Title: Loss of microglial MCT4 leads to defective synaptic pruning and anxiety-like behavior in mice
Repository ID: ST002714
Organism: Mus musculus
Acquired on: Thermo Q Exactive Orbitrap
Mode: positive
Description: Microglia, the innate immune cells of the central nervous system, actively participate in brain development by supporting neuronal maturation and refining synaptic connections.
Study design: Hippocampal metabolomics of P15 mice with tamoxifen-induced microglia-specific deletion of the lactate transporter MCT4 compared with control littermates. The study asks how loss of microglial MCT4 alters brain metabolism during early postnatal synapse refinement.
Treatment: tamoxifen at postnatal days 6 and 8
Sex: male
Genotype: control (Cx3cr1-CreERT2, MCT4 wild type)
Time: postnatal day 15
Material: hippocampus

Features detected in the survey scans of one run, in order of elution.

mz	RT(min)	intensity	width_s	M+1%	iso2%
85.393	2.56	5.8e3	5	-	-
375.215	2.56	5.1e3	3	-	-
359.241	2.56	5.0e3	6	-	-
790.621	2.56	4.9e3	20	-	-
580.362	2.56	4.3e3	4	-	-
132.048	2.56	4.1e3	11	-	-
859.605	2.56	4.1e3	21	-	-
684.204	2.56	3.9e3	15	-	-
81.729	2.56	3.9e3	4	-	-
779.578	2.56	3.9e3	3	-	-
226.952	2.56	3.4e3	5	-	-
426.823	2.56	3.1e3	4	-	-
158.964	2.56	3.1e3	8	-	-
81.988	2.56	3.0e3	7	-	-
92.508	2.56	2.9e3	8	-	-
185.115	2.56	2.9e3	3	-	-
326.887	2.56	2.8e3	7	-	-
276.872	2.56	2.6e3	7	-	-
733.612	2.56	2.4e3	18	-	-
572.372	2.56	2.4e3	6	-	-
798.542	2.57	3.3e4	3	39	14
848.558	2.57	8.0e3	3	59	38
844.527	2.57	7.9e3	2	-	-
224.989	2.57	4.6e3	12	-	-
860.613	2.57	3.7e3	15	-	-
745.592	2.57	2.5e3	23	-	-
840.641	2.57	2.5e3	8	-	-
793.593	2.57	2.4e3	17	-	-
81.393	2.57	2.4e3	13	-	-
862.632	2.57	2.3e3	7	-	-
865.652	2.57	2.3e3	3	-	-
319.285	2.58	7.2e3	3	-	-
397.347	2.58	6.5e3	4	-	-
305.248	2.59	1.7e4	2	-	-
359.167	2.59	9.3e3	2	-	-
815.635	2.59	2.5e3	16	-	-
124.087	2.60	9.0e4	3	-	-
352.321	2.60	4.6e3	2	-	-
747.574	2.60	4.2e3	19	-	-
81.729	2.60	4.0e3	4	-	-
